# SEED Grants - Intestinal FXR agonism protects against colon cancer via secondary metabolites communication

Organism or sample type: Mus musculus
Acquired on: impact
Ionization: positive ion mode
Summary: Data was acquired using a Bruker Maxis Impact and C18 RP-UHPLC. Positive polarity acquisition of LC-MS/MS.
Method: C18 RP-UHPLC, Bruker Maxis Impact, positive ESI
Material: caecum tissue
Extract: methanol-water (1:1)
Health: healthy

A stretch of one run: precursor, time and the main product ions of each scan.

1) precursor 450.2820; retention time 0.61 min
{"mz_array": [137.0437, 141.1022, 162.0936, 188.0665, 197.1611, 199.1106, 209.1029, 225.1598, 226.1617, 231.0836, 242.1850, 243.1891, 247.1150, 276.1693],
 "intensity_array": [30, 14, 5, 9, 12, 5, 24, 100, 7, 8, 71, 10, 5, 6]}

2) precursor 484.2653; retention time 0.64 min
{"mz_array": [129.1018, 137.0437, 175.0848, 207.1135, 209.1044, 225.1620, 231.1450, 233.0915, 259.1460, 260.1471, 266.0649, 267.1129, 276.1697, 277.1713],
 "intensity_array": [10, 27, 15, 8, 29, 11, 18, 8, 78, 16, 7, 8, 100, 17]}

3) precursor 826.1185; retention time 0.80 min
{"mz_array": [188.0697, 189.0740, 205.0957, 622.0291, 623.0321],
 "intensity_array": [28, 3, 9, 100, 14]}

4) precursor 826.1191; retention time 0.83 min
{"mz_array": [146.0594, 188.0702, 189.0736, 205.0969, 540.0042, 622.0289, 623.0311],
 "intensity_array": [2, 29, 4, 9, 2, 100, 14]}

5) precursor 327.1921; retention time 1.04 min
{"mz_array": [83.0593, 137.0469, 142.0849, 151.0850, 154.0250, 166.0647, 198.1042, 213.1218, 214.1278, 233.0053, 265.1562, 268.1983, 294.1503, 327.1914],
 "intensity_array": [7, 7, 8, 18, 7, 7, 8, 18, 10, 8, 7, 8, 9, 100]}

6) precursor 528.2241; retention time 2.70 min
{"mz_array": [136.0615, 136.0950, 150.0777, 151.0776, 164.0560, 174.0976, 248.0903, 288.1496, 362.0859, 363.0903, 368.1709, 385.1533, 456.7289, 477.7364],
 "intensity_array": [29, 7, 100, 10, 60, 7, 9, 7, 14, 15, 8, 7, 9, 11]}

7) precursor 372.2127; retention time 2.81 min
{"mz_array": [98.0974, 112.1107, 113.1151, 120.0778, 128.0691, 211.1811, 235.0763, 239.1743, 259.1477, 273.1433, 274.1442, 287.1061, 325.1512, 370.2336],
 "intensity_array": [37, 100, 17, 7, 7, 39, 7, 7, 7, 18, 13, 6, 7, 8]}

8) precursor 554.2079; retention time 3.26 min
{"mz_array": [84.0813, 166.0842, 167.0782, 183.1015, 184.1039, 208.0725, 217.1157, 220.0612, 225.0726, 231.1123, 251.0953, 374.0605, 375.1828, 552.2723],
 "intensity_array": [8, 8, 6, 100, 19, 6, 6, 6, 6, 6, 12, 8, 6, 6]}

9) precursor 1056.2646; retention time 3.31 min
{"mz_array": [348.0865, 390.0427, 408.0526, 409.0566, 552.0975, 553.0974, 570.1031, 714.1476, 715.1459, 876.1932, 877.1985, 894.2185, 1038.2522, 1056.2621],
 "intensity_array": [9, 14, 100, 26, 25, 9, 7, 52, 11, 30, 17, 7, 11, 41]}

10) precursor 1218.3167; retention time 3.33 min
{"mz_array": [390.0437, 391.0452, 408.0544, 534.0870, 552.0932, 714.1498, 715.1511, 716.1559, 876.2027, 877.2057, 878.1998, 1038.2529, 1039.2712, 1218.3188],
 "intensity_array": [23, 6, 8, 16, 36, 100, 26, 10, 50, 21, 7, 19, 6, 55]}

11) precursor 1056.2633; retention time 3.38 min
{"mz_array": [390.0438, 391.0464, 408.0537, 534.0856, 535.0880, 552.0948, 553.1000, 714.1476, 715.1483, 716.1476, 876.1990, 877.2001, 1038.2554, 1056.2629],
 "intensity_array": [40, 7, 15, 25, 7, 28, 9, 100, 30, 11, 31, 17, 5, 48]}

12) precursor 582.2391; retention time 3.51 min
{"mz_array": [197.1167, 210.1272, 211.1334, 212.1358],
 "intensity_array": [3, 12, 100, 20]}
